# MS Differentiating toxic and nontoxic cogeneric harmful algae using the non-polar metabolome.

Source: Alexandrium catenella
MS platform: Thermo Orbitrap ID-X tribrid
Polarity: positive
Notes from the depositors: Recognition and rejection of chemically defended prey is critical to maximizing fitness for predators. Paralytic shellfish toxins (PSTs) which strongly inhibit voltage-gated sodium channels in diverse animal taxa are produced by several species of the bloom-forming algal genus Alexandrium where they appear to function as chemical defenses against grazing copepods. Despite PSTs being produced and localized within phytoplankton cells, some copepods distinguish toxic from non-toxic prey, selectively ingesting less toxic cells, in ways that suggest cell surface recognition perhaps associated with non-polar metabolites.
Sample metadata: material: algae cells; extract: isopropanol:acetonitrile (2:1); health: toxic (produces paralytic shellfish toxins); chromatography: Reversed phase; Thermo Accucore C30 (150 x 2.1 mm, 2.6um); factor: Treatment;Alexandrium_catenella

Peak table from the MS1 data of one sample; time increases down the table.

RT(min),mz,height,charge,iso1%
4.87,722.527,1.0e6,1,52
4.87,793.609,5.5e5,-,-
4.87,694.496,5.2e5,1,33
4.87,752.661,5.1e5,-,-
4.87,1299.927,5.0e5,1,109
4.88,607.541,5.8e5,-,-
4.88,906.682,4.7e5,1,92
4.89,707.491,2.8e6,-,-
4.89,808.630,6.4e5,1,60
4.94,896.697,4.8e5,1,73
4.95,964.666,1.8e6,1,65
4.95,1162.870,9.9e5,1,79
4.95,984.692,8.2e5,1,65
4.95,969.621,7.7e5,-,-
4.95,1068.786,6.8e5,1,77
4.96,1054.771,8.9e5,1,75
4.96,1012.724,6.1e5,1,69
4.98,786.609,2.1e6,1,47
4.98,582.509,8.2e5,1,38
4.99,492.405,7.3e5,-,-
4.99,791.565,5.2e5,1,44
5.00,479.494,2.2e6,1,36
5.00,566.598,1.7e6,1,37
5.01,580.614,1.1e6,1,45
5.01,770.651,1.3e6,1,42
5.03,970.625,5.0e5,1,37
5.04,992.697,8.1e5,1,74
5.04,416.373,5.6e5,-,-
5.05,413.266,6.6e5,1,31
5.05,953.627,6.0e5,1,62
5.05,976.702,5.9e5,1,74
5.06,802.604,1.6e6,1,49
5.09,632.525,2.3e6,1,46
5.09,637.480,9.4e5,1,43
5.10,1056.807,4.7e5,1,58
5.11,696.650,6.0e5,1,48
5.12,436.342,1.6e6,1,32
5.13,828.620,9.5e5,1,45
5.14,658.541,2.3e6,1,45
5.14,663.496,6.5e5,1,43
5.14,572.525,5.4e5,1,35
5.15,620.682,8.5e5,1,46
5.16,1128.865,5.3e5,1,85
5.17,663.454,7.5e5,1,39
5.17,946.656,7.3e5,1,69
5.17,606.546,5.8e5,1,47
5.18,708.512,7.7e5,1,51
5.18,974.687,6.1e5,1,63
5.20,954.739,6.0e5,1,47
5.21,1139.809,9.0e5,1,69
5.22,892.667,8.4e5,1,64
5.22,869.590,7.0e5,1,64
5.22,942.739,5.1e5,1,62
5.24,926.708,1.3e6,1,63
5.24,582.593,1.0e6,1,44
5.24,624.640,1.9e6,1,40
5.24,986.708,5.5e5,1,65
5.24,967.685,5.4e5,-,-
5.24,684.541,4.8e5,1,52
5.25,638.656,1.7e6,1,45
5.25,636.556,1.5e6,1,50
5.26,537.535,3.2e6,1,34
5.26,1010.708,1.9e6,1,72
5.26,1519.155,1.3e6,1,97
5.26,1134.854,8.8e5,1,88
5.26,1094.802,8.1e5,1,71
5.26,977.600,7.6e5,1,70
5.26,1080.786,7.4e5,1,90
5.26,1068.669,6.7e5,1,90
5.27,1203.971,4.2e6,1,79
5.27,794.591,2.5e6,1,41
5.27,591.498,2.4e6,1,40
5.27,573.488,2.1e6,1,35
5.27,1056.807,2.0e6,1,64
5.27,864.635,2.0e6,1,50
5.27,1199.016,6.5e5,1,70
5.27,629.454,6.4e5,1,46
5.27,313.274,5.7e5,1,25
5.27,335.258,5.3e5,1,28
5.28,720.590,3.1e6,1,50
5.28,799.605,1.9e6,1,57
5.28,522.597,7.8e5,1,50
5.28,173.449,5.5e5,-,-
5.28,966.682,5.4e5,-,-
5.28,1038.739,5.3e5,1,99
5.29,1815.211,2.5e6,1,113
5.29,1837.194,6.9e5,1,129
5.29,928.723,5.5e5,1,55
5.30,1500.028,7.3e5,1,126
5.31,908.530,4.1e6,-,-
5.31,1010.658,3.7e6,1,66
5.31,912.538,3.4e6,1,41
5.31,1522.010,1.7e6,1,115
5.31,894.528,7.2e5,-,-
5.31,1142.823,4.8e5,1,80
5.31,999.643,4.7e5,-,-
5.31,1545.086,4.7e5,1,117
5.32,634.541,4.4e6,1,38
5.32,931.519,3.4e6,1,67
5.32,1088.833,2.1e6,1,81
5.32,532.439,1.3e6,1,32
5.32,1818.067,1.1e6,1,116
5.32,954.595,1.0e6,1,67
5.32,639.496,6.0e5,1,44
5.32,515.413,5.6e5,1,34
5.33,560.471,9.7e5,1,36
5.34,848.640,7.8e5,-,-
5.34,1114.849,6.2e5,1,73
5.34,998.639,4.7e5,1,58
5.37,952.724,9.4e5,1,73
5.38,526.519,1.2e6,1,28
5.38,714.521,6.6e5,1,49
5.39,929.648,7.6e5,1,49
5.39,994.771,7.1e5,1,76
5.39,564.535,6.4e5,1,37
5.39,679.470,5.4e5,-,-
5.40,856.666,5.1e6,1,54
5.40,1304.003,2.4e6,1,92
5.40,924.693,1.1e6,1,65
5.40,848.640,8.0e5,-,-
5.40,748.594,6.6e5,1,52
5.40,1299.047,5.1e5,1,61
5.41,641.514,2.6e6,1,43
5.41,313.274,1.8e6,1,25
5.41,623.504,1.1e6,1,56
5.41,756.635,1.0e6,1,48
5.41,881.543,6.5e5,1,53
5.41,939.548,6.2e5,1,71
5.42,928.534,4.8e6,1,37
5.42,924.525,4.6e6,-,-
5.42,1026.653,3.5e6,1,78
5.42,947.514,2.1e6,1,63
5.42,1566.039,1.4e6,1,115
5.42,1588.021,8.9e5,1,93
5.42,970.590,6.2e5,1,69
5.43,907.522,4.4e6,1,68
5.43,800.625,3.7e6,1,47
5.43,1850.057,1.7e6,1,144
5.43,992.697,9.3e5,1,70
5.43,866.651,6.4e5,-,-
5.44,339.289,9.1e5,-,-
5.45,868.535,1.7e6,1,67
5.45,848.640,9.8e5,1,62
5.46,779.565,3.7e6,1,48
5.46,1330.018,1.7e6,1,85
5.46,846.624,1.7e6,1,50
5.46,948.671,1.2e6,1,61
5.46,923.553,9.5e5,1,67
5.46,802.641,9.0e5,1,50
5.46,649.519,7.6e5,1,65
5.46,874.656,7.5e5,1,57
5.46,916.703,7.1e5,1,57
5.46,1592.055,7.1e5,1,135
5.46,1615.040,5.6e5,1,55
5.47,667.530,1.8e6,1,67
5.47,452.483,1.4e6,1,46
5.47,923.517,8.8e5,-,-
5.47,942.739,6.2e5,1,55
5.47,711.567,5.2e5,1,54
5.47,173.449,5.1e5,-,-
5.47,1356.034,1.4e6,1,111
5.48,1070.823,1.0e6,1,82
5.49,918.682,1.9e6,1,57
5.49,1012.724,1.2e6,1,67
5.49,705.486,6.0e5,1,44
5.49,1096.817,5.7e5,1,84
5.50,810.603,2.2e6,1,56
5.50,946.713,9.1e5,1,78
5.50,923.637,8.1e5,1,67
5.50,1040.755,6.8e5,1,59
5.51,638.514,2.4e6,1,38
5.51,1082.802,1.0e6,1,78
5.51,956.755,4.7e5,1,66
5.52,615.438,2.0e6,1,39
5.52,910.677,1.7e6,1,62
5.52,889.511,8.1e5,1,65
5.53,980.755,1.9e6,1,61
5.54,938.708,1.4e6,1,53
5.54,994.771,1.2e6,1,69
5.55,915.632,4.8e5,1,62
5.59,413.266,7.9e5,-,-
5.60,437.345,4.7e5,-,-
5.61,416.373,5.7e5,-,-
5.62,563.465,9.6e5,1,39
5.62,948.729,8.3e5,1,61
5.62,836.640,5.0e5,1,64
5.63,1129.956,1.2e6,1,76
5.65,503.491,7.1e5,-,-
5.65,808.609,7.1e5,1,55
5.65,852.693,5.3e5,1,45
5.66,871.786,9.2e5,1,61
5.66,824.661,7.3e5,1,41
5.66,527.570,6.1e5,-,-
5.66,612.556,6.0e5,1,57
5.67,1048.000,1.2e6,-,-
5.67,1018.713,1.0e6,1,69
5.67,930.679,8.1e5,1,73
5.67,1069.982,8.0e5,1,72
5.67,657.468,6.6e5,1,45
5.67,834.625,6.0e5,1,62
5.68,549.488,2.7e6,1,37
5.68,1151.016,1.7e6,1,62
5.68,1049.004,1.3e6,1,30
5.68,902.687,7.4e5,1,53
5.68,994.713,7.0e5,1,70
5.68,339.289,5.4e5,1,23
5.68,605.454,4.8e5,1,38
5.68,948.671,4.7e5,1,95
5.69,962.011,1.1e6,1,78
5.70,710.572,2.8e6,1,45
5.70,526.567,1.7e6,-,-
5.70,1042.792,1.7e6,1,77
5.70,1134.854,1.4e6,1,83
5.70,892.666,5.8e5,1,62
5.70,554.598,5.4e5,1,47
5.71,1064.707,2.8e6,1,66
5.71,507.525,2.4e6,1,39
5.71,594.630,1.2e6,1,44
5.71,1114.849,8.3e5,1,74
5.71,925.569,7.1e5,1,84
5.71,1162.886,5.1e5,1,113
5.71,720.578,5.1e5,1,58
5.71,608.645,9.5e5,1,38
5.71,1139.810,5.5e5,1,71
5.71,1330.018,5.5e5,1,77
5.71,928.724,5.1e5,-,-
5.72,1058.802,9.2e5,1,70
5.72,1072.818,6.4e5,1,81
5.72,1016.755,6.3e5,1,70
5.72,1417.124,5.4e5,1,104
5.73,1420.049,9.0e5,1,88
5.73,988.724,8.5e5,1,77
5.73,852.518,5.1e5,1,30
5.74,788.625,1.6e6,1,55
5.74,660.556,1.4e6,1,42
5.74,848.640,7.0e5,1,66
5.74,794.609,6.1e5,-,-
5.75,936.622,1.8e6,1,76
5.75,950.637,8.6e5,1,91
5.75,920.698,7.3e5,-,-
5.76,942.549,3.4e6,1,36
5.76,766.577,2.7e6,1,63
5.76,1878.089,1.2e6,1,124
5.76,982.771,6.6e5,1,69
5.76,912.693,6.6e5,1,61
5.77,1040.669,4.0e6,1,89
5.77,907.522,3.7e6,1,80
5.77,938.541,3.1e6,-,-
5.77,961.530,2.3e6,1,70
5.78,900.672,7.4e5,-,-
5.79,814.641,1.8e6,1,50
5.80,1038.739,4.4e6,1,76
5.80,686.572,1.4e6,1,50
5.81,1122.833,4.0e6,1,65
5.81,1066.770,3.1e6,1,77
5.81,1043.695,1.1e6,1,71
5.82,928.703,6.2e5,1,70
5.83,978.776,5.9e5,1,64
5.83,901.675,5.5e5,-,-
5.84,905.627,4.8e5,1,71
5.85,758.222,4.3e6,1,56
5.85,826.598,8.0e5,1,50
5.85,1028.659,6.4e5,-,-
5.87,610.541,1.9e6,1,41
5.87,984.606,6.2e5,1,78
5.88,615.496,8.7e5,1,38
5.88,762.625,6.6e5,1,54
5.88,507.525,5.6e5,1,46
5.89,734.593,8.4e5,1,44
5.89,974.539,8.0e5,1,74
5.89,804.672,5.6e5,1,61
5.93,636.556,7.0e5,1,36
5.95,436.342,1.5e6,-,-
5.98,766.577,5.8e5,-,-
5.99,958.771,1.2e6,1,68
5.99,920.697,7.8e5,-,-
5.99,972.786,7.6e5,1,71
5.99,888.693,7.0e5,1,59
5.99,916.724,6.4e5,1,66
6.02,917.579,5.0e5,1,52
6.03,1070.823,6.1e5,1,64
6.04,1110.854,6.0e5,1,75
6.05,951.584,3.0e6,1,67
6.05,973.566,2.3e6,1,78
6.05,891.527,1.7e6,1,73
6.05,1038.689,1.2e6,1,77
6.05,1052.705,7.8e5,1,92
6.06,1084.838,4.0e6,1,71
6.06,950.577,5.3e5,-,-
6.07,814.619,7.9e5,1,43
6.07,786.588,5.2e5,-,-
6.07,800.604,5.0e5,1,51
6.08,966.739,4.8e6,1,66
6.08,943.663,2.4e6,1,57
6.08,982.771,7.8e5,1,53
6.09,994.771,5.2e5,1,66
6.10,965.719,5.7e5,1,52
6.11,923.637,1.6e6,-,-
6.13,897.622,8.2e5,1,56
6.14,876.671,6.9e5,-,-
6.15,924.641,1.0e6,1,36
6.15,568.566,7.9e5,1,40
6.16,892.666,2.0e6,1,56
6.17,946.713,3.2e6,1,55
6.17,1268.949,7.3e5,1,78
6.17,989.763,5.4e5,-,-
6.18,852.614,9.3e5,1,62
6.18,891.527,2.3e6,1,78
6.18,652.672,1.6e6,1,51
6.18,1071.702,1.1e6,1,34
6.18,766.577,6.5e5,1,53
6.18,1082.715,5.9e5,1,95
6.18,1957.136,5.2e5,1,74
6.19,565.567,4.4e6,1,40
6.19,907.522,3.4e6,1,77
6.19,1934.151,3.1e6,1,132
6.19,1404.913,2.4e6,1,87
6.19,666.687,1.9e6,1,42
6.19,1057.686,9.4e5,1,40
6.19,988.760,6.8e5,-,-
6.19,1432.833,5.2e5,1,121
6.20,989.561,3.4e6,1,63
6.20,876.671,1.6e6,1,51
6.20,636.556,9.4e5,1,43
6.20,610.625,6.9e5,-,-
6.21,1046.745,1.2e6,-,-
6.21,894.682,8.5e5,1,60
6.22,920.698,2.0e6,-,-
6.22,952.724,1.5e6,1,62
6.22,930.718,1.2e6,-,-
6.22,760.609,8.0e5,1,60
6.23,980.755,9.9e5,1,69
6.23,830.687,6.7e5,-,-
6.23,1036.818,4.7e5,1,88
6.24,1006.771,8.7e5,1,80
6.24,1047.748,8.5e5,-,-
6.24,1048.818,7.6e5,1,87
6.24,957.679,6.0e5,1,74
6.24,1074.776,4.8e5,1,74
6.25,837.517,1.1e6,1,56
6.25,978.739,1.0e6,1,72
6.25,1891.300,7.7e5,1,160
6.26,1066.722,4.0e6,1,68
6.27,983.694,6.2e5,1,84
6.28,793.578,5.7e5,2,102
6.29,554.551,8.5e5,1,43
6.29,990.739,5.7e5,1,53
6.29,906.680,5.7e5,1,66
6.29,1060.817,5.5e5,1,49
6.29,815.591,5.4e5,2,86
6.29,907.643,7.3e5,-,-
6.29,875.659,5.5e5,-,-
6.30,925.488,9.0e5,1,70
6.30,944.734,5.3e5,1,62
6.31,959.494,2.0e6,1,74
6.32,943.499,2.7e6,1,70
6.32,1110.854,8.4e5,1,86
6.33,908.755,4.2e6,1,62
6.33,838.677,2.7e6,1,54
6.33,922.771,2.6e6,1,66
6.33,686.572,2.0e6,1,44
6.33,874.656,9.9e5,-,-
6.33,843.632,8.1e5,1,67
6.33,948.729,8.0e5,1,88
6.33,972.729,7.4e5,1,68
6.33,914.708,5.8e5,1,77
6.33,984.786,5.3e5,1,67
6.34,866.708,2.3e6,1,57
6.34,900.671,1.8e6,1,60
6.34,900.729,1.3e6,1,73
6.34,928.703,1.2e6,1,76
6.34,1571.053,1.1e6,1,101
6.34,970.749,9.1e5,1,67
6.34,774.625,7.8e5,1,46
6.34,905.627,7.2e5,1,53
6.34,844.703,6.0e5,1,61
6.34,984.765,6.0e5,1,64
6.34,802.656,5.9e5,1,59
6.34,1024.818,5.3e5,1,79
6.34,824.698,4.7e5,1,60
6.35,1010.802,8.2e5,1,88
6.37,938.708,2.6e6,1,60
6.37,480.514,7.3e5,1,37
6.37,943.663,6.3e5,1,60
6.38,1008.786,3.4e6,1,65
6.38,964.724,3.3e6,1,67
6.38,1022.802,2.1e6,1,66
6.38,992.755,2.0e6,1,70
6.38,969.679,6.6e5,1,72
6.38,876.671,6.2e5,-,-
6.39,1034.802,4.4e6,1,70
6.39,1048.818,2.8e6,1,73
6.40,883.585,2.1e6,1,46
6.40,892.666,1.1e6,1,74
6.40,962.724,8.0e5,1,71
6.41,906.661,4.7e6,1,63
6.41,948.708,1.2e6,1,91
6.41,696.577,7.0e5,1,57
6.41,1096.839,5.1e5,-,-
6.41,866.630,4.7e5,1,71
